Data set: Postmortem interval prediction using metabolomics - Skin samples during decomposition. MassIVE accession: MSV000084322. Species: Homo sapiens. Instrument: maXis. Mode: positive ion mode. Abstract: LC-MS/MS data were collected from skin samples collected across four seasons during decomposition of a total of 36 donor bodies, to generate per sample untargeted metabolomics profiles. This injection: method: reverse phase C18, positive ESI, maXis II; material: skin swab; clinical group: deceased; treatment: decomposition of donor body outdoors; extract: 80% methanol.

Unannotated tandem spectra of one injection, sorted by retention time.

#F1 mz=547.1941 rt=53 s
337.1034=100, 338.1107=20, 233.0801=11, 339.1143=8, 246.9342=4, 205.0338=3, 337.2234=3, 234.0947=3, 365.1212=3, 425.8858=3

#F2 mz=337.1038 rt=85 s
337.1059=100, 210.3317=2, 220.4689=2

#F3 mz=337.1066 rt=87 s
337.1058=100, 74.9733=1

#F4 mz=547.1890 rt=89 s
337.1104=100, 337.0900=57, 338.0959=35, 233.0728=31, 489.0851=9, 336.9912=8, 338.0552=8, 218.1953=5, 340.8236=5, 338.1804=4

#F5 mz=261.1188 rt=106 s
243.9923=100, 164.9316=72, 254.9812=33

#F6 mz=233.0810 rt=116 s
233.0805=100, 179.1134=19, 193.0833=19, 193.0331=6

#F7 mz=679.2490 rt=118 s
365.1349=100, 337.1067=56, 366.1401=19, 338.1040=9, 339.1132=5, 338.0325=4, 342.1050=4, 244.1045=4, 367.1352=3, 353.0686=3

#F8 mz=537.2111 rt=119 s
337.1029=100, 338.0950=16, 339.1326=12, 478.2210=9, 235.0220=9, 265.2521=8, 267.0789=8, 480.0945=8, 336.9825=8, 339.1053=8

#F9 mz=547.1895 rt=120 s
337.1046=100, 338.1100=23, 338.0801=13, 337.0435=11, 340.1273=10, 234.0662=9, 347.1553=9, 231.0374=8, 233.0807=7, 292.0816=7

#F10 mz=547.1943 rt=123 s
337.1060=100, 338.1125=37, 233.0765=19, 338.0646=14, 337.0165=9, 503.1347=8, 339.1279=7, 237.0759=6, 409.0983=6, 385.0479=5

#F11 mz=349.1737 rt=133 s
185.0800=100, 211.0823=58, 85.0422=55, 186.0737=54, 320.1791=41, 187.0667=35, 251.0911=31, 135.0860=29, 224.0742=25, 234.0816=23

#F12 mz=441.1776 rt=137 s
233.0789=100, 259.0627=52, 215.0846=49, 261.1218=44, 185.0905=43, 233.0272=40, 265.0154=39, 268.1298=37, 439.2273=34, 229.1101=32

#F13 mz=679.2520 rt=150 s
365.1374=100, 337.1004=44, 366.1440=14, 365.0745=9, 338.1157=6, 367.1488=3, 340.0719=2, 349.0284=2, 265.1339=2, 236.0858=2

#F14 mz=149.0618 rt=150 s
149.0588=100, 105.0348=46, 107.0782=17

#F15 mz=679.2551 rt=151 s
365.1361=100, 337.1019=74, 366.1426=32, 338.1142=11, 367.1393=10, 366.0638=5, 365.0124=5, 317.1369=4, 262.1645=4, 338.0637=3

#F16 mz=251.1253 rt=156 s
251.1264=100, 190.1302=21, 213.0650=14, 232.0847=13, 196.1093=12, 169.0800=9, 179.0141=8, 121.1037=5

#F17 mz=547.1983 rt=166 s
337.1060=100, 233.0815=25, 338.1125=13, 338.0846=13, 339.1213=10, 321.1271=8, 365.1203=8, 291.0466=6, 147.0220=5, 339.0755=5

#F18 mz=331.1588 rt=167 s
149.0606=100, 313.1458=55, 295.1270=39, 295.1481=37, 249.0819=36, 296.1372=34, 237.0918=30, 253.0807=29, 151.0836=27, 249.1192=27

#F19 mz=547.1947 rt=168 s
337.1069=100, 338.1102=26, 233.0753=20, 111.0519=7, 283.1538=7, 329.9173=6, 336.2003=6, 291.1072=5, 315.0699=5, 255.0852=5

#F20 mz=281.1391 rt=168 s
281.1373=100, 105.0333=26, 175.0394=25, 265.1370=19, 166.1205=19, 262.1414=19, 238.0981=17, 123.0426=16, 167.0933=16, 235.0648=15

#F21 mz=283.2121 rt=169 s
283.2099=100, 112.0875=57, 265.2572=20, 265.1363=12, 155.1046=11, 110.0642=9, 106.0645=9, 195.0883=8, 247.1268=8, 163.1119=8

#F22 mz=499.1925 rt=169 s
499.1996=100, 233.0824=8, 241.0721=6, 497.1794=6, 222.0811=5, 237.0981=5, 258.0779=5, 337.0208=4, 497.1253=4, 251.1268=4

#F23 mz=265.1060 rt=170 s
249.1148=100, 265.1045=32, 187.0694=11, 189.0656=6, 127.9807=6, 121.0948=5, 231.1118=4, 85.1037=4, 99.0457=4, 247.2114=4

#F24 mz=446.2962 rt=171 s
429.2690=100, 103.0781=34, 251.1225=22, 430.2755=21, 266.1694=18, 191.1388=15, 283.0294=14, 233.0862=14, 177.0750=13, 341.2122=13

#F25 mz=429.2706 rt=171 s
103.0748=100, 429.2706=72, 133.0839=46, 147.1064=39, 177.1028=29, 137.0422=28, 291.0027=26, 253.1282=25, 269.9871=25, 89.0564=24

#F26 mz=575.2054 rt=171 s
575.2025=100, 365.1353=54, 337.1026=32, 233.0711=12, 261.1136=12, 365.0911=8, 573.6730=6, 263.0952=6, 265.0918=6, 150.0693=6

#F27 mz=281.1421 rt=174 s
279.1400=100, 279.1186=98, 129.1277=58, 205.0758=58, 177.0950=56, 265.1506=53, 263.9845=52, 212.0380=51, 179.1150=48, 264.1401=47

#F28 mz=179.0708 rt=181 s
179.0732=100, 147.0399=23, 91.0551=11, 161.0528=6, 105.0653=6

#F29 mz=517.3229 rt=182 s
517.3185=100, 103.0753=69, 307.1498=52, 177.1168=42, 147.1036=36, 133.0838=32, 221.1412=20, 337.1011=13, 89.0534=13, 178.1157=12

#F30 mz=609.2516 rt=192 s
279.1430=100, 365.1416=81, 297.1426=78, 337.1206=61, 321.1389=54, 267.1559=51, 339.1584=50, 366.1442=49, 133.0488=47, 315.1584=46
